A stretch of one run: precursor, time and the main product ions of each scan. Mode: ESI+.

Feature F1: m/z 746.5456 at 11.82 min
{"mz_array": [129.1008, 184.0665, 268.2560, 339.2920, 496.1905, 603.5162, 603.6262, 605.5225, 606.5342, 744.5713], "intensity_array": [9, 100, 8, 9, 8, 8, 11, 34, 18, 8]}

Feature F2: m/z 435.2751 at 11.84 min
{"mz_array": [112.9967, 113.9986, 139.0819, 142.9601, 163.0066, 169.0213, 170.0253, 178.9483, 185.0028, 266.2694], "intensity_array": [100, 7, 5, 4, 5, 98, 11, 4, 7, 5]}

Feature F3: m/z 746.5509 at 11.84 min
{"mz_array": [182.0568, 184.0678, 185.0707, 244.9434, 323.2889, 555.2101, 603.5153, 605.5339, 606.5335, 607.5421], "intensity_array": [6, 100, 6, 6, 7, 6, 14, 37, 21, 7]}

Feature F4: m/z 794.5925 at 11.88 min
{"mz_array": [120.0762, 146.9776, 184.0709, 185.0733, 198.0715, 201.0987, 265.2498, 605.5458, 606.5394, 607.5352], "intensity_array": [9, 9, 100, 8, 7, 7, 7, 10, 17, 12]}

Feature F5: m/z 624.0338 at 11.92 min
{"mz_array": [331.9535, 393.9685, 413.9759, 415.9694, 455.9869, 475.9917, 477.9892, 540.0057, 558.0154, 622.0286], "intensity_array": [2, 4, 3, 3, 3, 4, 6, 13, 5, 100]}

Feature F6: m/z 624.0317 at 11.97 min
{"mz_array": [393.9702, 413.9749, 415.9721, 455.9882, 475.9932, 477.9880, 540.0051, 541.0089, 558.0167, 622.0289], "intensity_array": [3, 3, 2, 2, 4, 7, 15, 2, 5, 100]}

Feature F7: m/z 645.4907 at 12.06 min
{"mz_array": [97.0634, 148.0981, 184.0818, 184.8935, 188.0132, 201.1236, 212.9870, 380.0005, 499.2814, 645.4857], "intensity_array": [9, 10, 8, 10, 8, 8, 8, 9, 9, 100]}

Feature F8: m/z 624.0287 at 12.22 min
{"mz_array": [393.9668, 413.9732, 415.9672, 455.9824, 475.9908, 477.9854, 539.9999, 558.0118, 622.0247, 624.0250], "intensity_array": [3, 2, 3, 3, 3, 5, 15, 4, 100, 3]}

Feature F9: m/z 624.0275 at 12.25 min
{"mz_array": [393.9674, 413.9755, 415.9724, 455.9832, 475.9901, 477.9852, 540.0024, 558.0132, 622.0264, 624.0293], "intensity_array": [4, 2, 2, 3, 3, 5, 13, 4, 100, 3]}

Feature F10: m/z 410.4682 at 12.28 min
{"mz_array": [113.0017, 126.9785, 154.9609, 165.1190, 167.0120, 169.0249, 184.0740, 243.0742, 367.2644, 410.4680], "intensity_array": [13, 9, 10, 11, 10, 11, 22, 9, 10, 100]}

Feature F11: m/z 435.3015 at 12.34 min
{"mz_array": [94.9923, 97.9700, 113.0035, 131.0020, 158.9951, 169.0308, 172.0005, 187.0347, 201.0296, 433.1848], "intensity_array": [18, 8, 83, 8, 11, 100, 9, 7, 7, 14]}

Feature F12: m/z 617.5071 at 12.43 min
{"mz_array": [250.9233, 272.9402, 289.9565, 310.0297, 393.9948, 478.0132, 540.0342, 558.0486, 615.5092, 617.5023], "intensity_array": [22, 22, 25, 20, 22, 25, 100, 20, 22, 77]}

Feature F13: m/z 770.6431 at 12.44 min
{"mz_array": [125.0062, 184.0830, 314.2194, 444.9383, 581.2892, 627.5687, 631.5936, 633.4367, 768.6178, 770.6320], "intensity_array": [5, 100, 6, 6, 6, 7, 13, 6, 7, 12]}

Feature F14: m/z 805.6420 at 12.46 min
{"mz_array": [136.0856, 146.9889, 184.0825, 465.2569, 603.5692, 604.5703, 625.5455, 626.5508, 749.5446, 805.6386], "intensity_array": [13, 40, 100, 15, 26, 20, 20, 34, 37, 61]}

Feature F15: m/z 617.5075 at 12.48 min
{"mz_array": [123.1250, 282.2978, 292.0124, 339.2656, 393.9900, 414.0009, 478.0140, 540.0370, 558.0486, 615.5141], "intensity_array": [50, 38, 40, 56, 63, 40, 56, 95, 40, 100]}

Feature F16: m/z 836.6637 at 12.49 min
{"mz_array": [146.9912, 184.0829, 204.1036, 309.3104, 605.5702, 651.5744, 653.5817, 655.6046, 778.6576, 836.6689], "intensity_array": [12, 100, 19, 11, 11, 15, 14, 11, 17, 18]}

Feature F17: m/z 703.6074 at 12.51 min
{"mz_array": [125.0035, 153.1313, 171.0114, 184.0829, 185.0844, 264.2753, 313.2901, 339.3093, 369.6947, 504.3844], "intensity_array": [9, 7, 8, 100, 9, 13, 12, 11, 7, 7]}

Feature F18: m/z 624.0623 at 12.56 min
{"mz_array": [393.9892, 413.9969, 456.0088, 476.0158, 478.0134, 540.0316, 541.0311, 558.0417, 622.0588, 624.0621], "intensity_array": [4, 2, 3, 4, 5, 15, 3, 5, 100, 4]}

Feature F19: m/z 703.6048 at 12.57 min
{"mz_array": [125.0035, 143.1231, 144.0831, 158.2024, 167.0487, 184.0816, 185.0855, 185.1061, 186.0855, 313.2887], "intensity_array": [5, 4, 5, 4, 4, 100, 10, 11, 5, 6]}

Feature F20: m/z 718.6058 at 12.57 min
{"mz_array": [184.0819, 185.0831, 264.2833, 265.2823, 339.3087, 441.1447, 518.5167, 538.5459, 557.5560, 579.5662], "intensity_array": [100, 8, 17, 22, 12, 7, 7, 9, 8, 10]}

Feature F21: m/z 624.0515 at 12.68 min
{"mz_array": [393.9811, 415.9849, 455.9995, 476.0125, 478.0033, 540.0234, 541.0250, 558.0342, 622.0486, 624.0514], "intensity_array": [4, 3, 4, 3, 8, 15, 2, 5, 100, 3]}

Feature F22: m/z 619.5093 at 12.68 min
{"mz_array": [339.2600, 393.9829, 413.9879, 415.9849, 455.9975, 476.0072, 478.0027, 540.0220, 558.0344, 619.5110], "intensity_array": [20, 31, 19, 16, 21, 37, 57, 100, 46, 18]}

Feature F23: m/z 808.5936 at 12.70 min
{"mz_array": [146.9830, 184.0757, 185.0807, 207.9986, 603.5402, 625.5238, 626.5285, 749.5183, 750.5229, 808.5936], "intensity_array": [14, 100, 4, 4, 7, 8, 4, 14, 7, 12]}

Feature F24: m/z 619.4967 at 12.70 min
{"mz_array": [331.9577, 339.2532, 393.9750, 415.9759, 455.9938, 475.9987, 477.9975, 540.0145, 558.0253, 619.4957], "intensity_array": [18, 20, 23, 16, 25, 32, 44, 100, 40, 22]}

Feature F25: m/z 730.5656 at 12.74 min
{"mz_array": [91.0547, 95.0901, 124.9981, 184.0723, 307.2982, 337.2693, 338.2764, 339.2878, 340.2923, 392.2874], "intensity_array": [6, 8, 11, 100, 7, 7, 7, 21, 6, 7]}

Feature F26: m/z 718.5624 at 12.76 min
{"mz_array": [184.0713, 184.0997, 253.2687, 264.2660, 265.2700, 266.2777, 272.2552, 282.2797, 313.2662, 538.5182], "intensity_array": [100, 9, 14, 63, 13, 9, 10, 13, 10, 10]}

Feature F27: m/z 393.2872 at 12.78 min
{"mz_array": [129.9664, 149.0196, 150.0238, 170.9928, 173.0045, 174.9945, 184.9824, 185.0080, 189.0045, 215.8856], "intensity_array": [8, 100, 16, 10, 15, 10, 12, 16, 11, 9]}

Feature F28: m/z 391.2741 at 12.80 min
{"mz_array": [149.0189, 150.0253, 151.0335, 161.0943, 201.8693, 209.0750, 242.9481, 253.9069, 254.0811, 389.2354], "intensity_array": [100, 32, 9, 8, 11, 8, 10, 8, 9, 12]}

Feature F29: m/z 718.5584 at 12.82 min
{"mz_array": [184.0685, 184.8835, 185.0735, 264.2637, 265.2688, 282.2686, 537.4909, 538.5007, 698.5453, 718.5543], "intensity_array": [100, 6, 8, 13, 7, 7, 9, 9, 7, 10]}

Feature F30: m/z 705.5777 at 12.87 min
{"mz_array": [124.9977, 135.1129, 184.0708, 185.0719, 285.9757, 313.2712, 316.9905, 319.9134, 448.3095, 564.5322], "intensity_array": [16, 6, 100, 10, 6, 11, 6, 6, 6, 6]}

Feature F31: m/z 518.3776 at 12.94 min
{"mz_array": [223.0993, 254.9256, 279.9976, 305.1330, 361.1929, 362.1934, 363.1608, 417.2569, 473.3140, 474.3237], "intensity_array": [12, 12, 12, 29, 100, 26, 19, 26, 25, 21]}

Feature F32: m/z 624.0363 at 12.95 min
{"mz_array": [331.9545, 393.9705, 413.9790, 455.9886, 475.9952, 477.9891, 540.0068, 558.0164, 622.0317, 624.0361], "intensity_array": [2, 4, 3, 3, 4, 5, 13, 5, 100, 2]}

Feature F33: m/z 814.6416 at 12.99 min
{"mz_array": [125.0014, 184.0768, 185.0810, 208.0014, 341.3161, 629.5604, 630.5692, 631.5696, 812.6384, 814.6392], "intensity_array": [3, 100, 12, 12, 3, 2, 3, 2, 5, 3]}

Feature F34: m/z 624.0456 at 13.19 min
{"mz_array": [353.9622, 393.9787, 415.9806, 455.9955, 476.0020, 477.9988, 540.0161, 558.0272, 622.0419, 624.0457], "intensity_array": [2, 4, 2, 3, 3, 6, 12, 5, 100, 2]}

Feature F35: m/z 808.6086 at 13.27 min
{"mz_array": [135.0411, 146.9860, 184.0785, 603.5529, 605.5798, 625.5371, 626.5407, 627.5390, 752.5937, 808.6046], "intensity_array": [10, 11, 100, 23, 15, 23, 12, 11, 9, 27]}

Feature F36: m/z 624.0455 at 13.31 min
{"mz_array": [393.9792, 413.9823, 415.9804, 455.9966, 476.0014, 477.9999, 540.0173, 558.0259, 622.0421, 624.0474], "intensity_array": [4, 2, 2, 4, 4, 7, 12, 4, 100, 3]}

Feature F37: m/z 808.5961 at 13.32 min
{"mz_array": [94.9637, 146.9809, 184.0765, 208.0061, 263.2388, 267.2718, 603.5467, 625.5374, 627.5406, 749.5196], "intensity_array": [7, 11, 100, 14, 10, 10, 7, 16, 7, 11]}

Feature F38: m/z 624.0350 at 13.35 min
{"mz_array": [331.9531, 393.9708, 413.9774, 455.9865, 475.9969, 477.9905, 540.0079, 558.0180, 622.0316, 624.0328], "intensity_array": [3, 5, 3, 6, 4, 7, 15, 6, 100, 2]}

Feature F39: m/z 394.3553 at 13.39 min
{"mz_array": [134.0993, 135.1022, 171.0006, 173.0975, 210.1353, 252.1756, 322.2596, 323.2672, 324.2715, 394.3554], "intensity_array": [15, 2, 1, 1, 1, 1, 3, 4, 1, 100]}

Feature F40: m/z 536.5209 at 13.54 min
{"mz_array": [250.2588, 252.2766, 262.2605, 263.2611, 264.2766, 265.2787, 280.2758, 282.2879, 283.2931, 343.2251], "intensity_array": [10, 21, 90, 15, 100, 30, 10, 29, 10, 13]}

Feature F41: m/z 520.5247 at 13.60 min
{"mz_array": [250.2574, 252.2749, 253.2773, 262.2625, 263.2741, 264.2759, 265.2802, 282.2876, 346.7995, 363.1824], "intensity_array": [46, 21, 15, 14, 13, 100, 19, 28, 16, 31]}

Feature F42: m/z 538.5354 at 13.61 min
{"mz_array": [252.2764, 253.2785, 262.2601, 264.2769, 265.2791, 266.2862, 282.2882, 283.2915, 520.5214, 521.5217], "intensity_array": [17, 4, 3, 100, 22, 3, 16, 4, 4, 4]}

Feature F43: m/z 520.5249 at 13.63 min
{"mz_array": [169.0381, 250.2620, 252.2751, 264.2780, 265.2801, 282.2840, 283.2919, 307.1223, 363.1855, 520.5283], "intensity_array": [7, 20, 9, 100, 18, 25, 13, 10, 10, 7]}

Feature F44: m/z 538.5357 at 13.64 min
{"mz_array": [252.2765, 253.2785, 256.2697, 264.2770, 265.2791, 266.2837, 282.2875, 283.2901, 520.5233, 521.5269], "intensity_array": [12, 4, 3, 100, 19, 4, 17, 5, 5, 1]}

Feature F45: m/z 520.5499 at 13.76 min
{"mz_array": [252.2887, 253.2917, 264.2893, 265.2925, 266.2982, 282.3017, 307.1288, 363.2021, 420.2683, 502.5425], "intensity_array": [12, 3, 100, 20, 3, 12, 5, 4, 3, 3]}

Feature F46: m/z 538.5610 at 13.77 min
{"mz_array": [252.2880, 253.2905, 256.2829, 264.2896, 265.2927, 266.2952, 282.3009, 283.3043, 502.5384, 520.5492], "intensity_array": [12, 3, 2, 100, 20, 2, 16, 4, 1, 3]}

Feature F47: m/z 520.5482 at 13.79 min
{"mz_array": [247.2510, 252.2878, 253.2885, 264.2887, 265.2908, 266.2988, 282.2999, 284.3101, 307.1357, 520.5522], "intensity_array": [3, 11, 5, 100, 21, 5, 14, 3, 3, 2]}

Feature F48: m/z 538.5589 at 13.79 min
{"mz_array": [252.2870, 253.2899, 256.2829, 264.2888, 265.2914, 266.2957, 282.3003, 283.3033, 502.5381, 520.5460], "intensity_array": [12, 2, 2, 100, 20, 1, 15, 3, 1, 2]}

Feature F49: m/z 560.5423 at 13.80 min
{"mz_array": [121.1084, 225.0316, 264.2899, 344.1913, 498.5915, 528.5598, 557.4345, 558.4131, 558.5309, 560.5430], "intensity_array": [7, 6, 9, 6, 7, 8, 7, 6, 6, 100]}

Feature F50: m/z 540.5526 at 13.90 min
{"mz_array": [252.2766, 253.2807, 256.2711, 264.2770, 265.2797, 266.2893, 282.2881, 283.2900, 284.3037, 522.5404], "intensity_array": [13, 4, 6, 100, 21, 11, 12, 5, 9, 9]}

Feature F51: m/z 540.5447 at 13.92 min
{"mz_array": [252.2737, 256.2672, 264.2742, 265.2766, 266.2868, 282.2853, 283.2895, 284.3031, 285.3032, 522.5334], "intensity_array": [12, 9, 100, 19, 10, 14, 7, 14, 6, 12]}

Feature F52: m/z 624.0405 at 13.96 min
{"mz_array": [393.9749, 413.9802, 415.9765, 455.9911, 475.9999, 477.9933, 540.0114, 558.0214, 622.0347, 624.0416], "intensity_array": [4, 3, 3, 4, 4, 7, 14, 4, 100, 3]}

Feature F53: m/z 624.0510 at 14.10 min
{"mz_array": [331.9610, 393.9823, 413.9907, 456.0016, 476.0131, 478.0017, 540.0239, 541.0244, 558.0319, 622.0494], "intensity_array": [3, 5, 3, 5, 4, 8, 18, 4, 5, 100]}

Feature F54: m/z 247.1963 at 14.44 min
{"mz_array": [107.0730, 117.9736, 124.1023, 125.1065, 148.1054, 149.1061, 152.1159, 165.1318, 189.1424, 206.1673], "intensity_array": [8, 9, 100, 25, 15, 19, 14, 9, 11, 10]}

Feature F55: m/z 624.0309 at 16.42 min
{"mz_array": [393.9685, 413.9764, 415.9725, 455.9874, 475.9918, 477.9881, 540.0055, 558.0147, 622.0289, 624.0319], "intensity_array": [3, 2, 3, 3, 4, 6, 14, 4, 100, 4]}

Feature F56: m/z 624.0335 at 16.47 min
{"mz_array": [393.9692, 413.9761, 415.9706, 455.9835, 475.9915, 477.9872, 540.0044, 558.0152, 622.0287, 624.0338], "intensity_array": [4, 2, 3, 3, 3, 7, 15, 5, 100, 3]}

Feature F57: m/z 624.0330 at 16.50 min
{"mz_array": [393.9701, 413.9760, 415.9720, 455.9855, 475.9915, 477.9878, 540.0053, 558.0142, 622.0283, 624.0320], "intensity_array": [3, 2, 2, 3, 4, 5, 15, 5, 100, 3]}

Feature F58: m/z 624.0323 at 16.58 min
{"mz_array": [331.9519, 393.9700, 413.9762, 415.9721, 455.9851, 475.9936, 477.9880, 540.0049, 558.0146, 622.0286], "intensity_array": [2, 4, 2, 2, 3, 2, 4, 11, 5, 100]}

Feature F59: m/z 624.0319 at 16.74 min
{"mz_array": [393.9695, 413.9759, 415.9702, 455.9864, 475.9919, 477.9876, 540.0042, 558.0139, 622.0286, 624.0313], "intensity_array": [3, 2, 2, 3, 3, 6, 11, 4, 100, 2]}

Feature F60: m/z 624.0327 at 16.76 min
{"mz_array": [393.9690, 413.9757, 455.9872, 475.9915, 477.9878, 540.0044, 541.0076, 558.0150, 622.0287, 624.0329], "intensity_array": [3, 2, 3, 3, 5, 11, 2, 4, 100, 2]}

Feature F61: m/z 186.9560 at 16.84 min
{"mz_array": [97.9678, 100.9319, 100.9546, 116.9726, 118.9419, 118.9647, 126.9664, 128.9364, 145.9293, 163.9402], "intensity_array": [33, 100, 16, 24, 51, 23, 25, 23, 30, 19]}

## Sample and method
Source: Homo sapiens
Acquired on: maXis
Preparation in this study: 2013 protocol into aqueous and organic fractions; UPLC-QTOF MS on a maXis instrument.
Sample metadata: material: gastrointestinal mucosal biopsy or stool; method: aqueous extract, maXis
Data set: Human dataset
Accession: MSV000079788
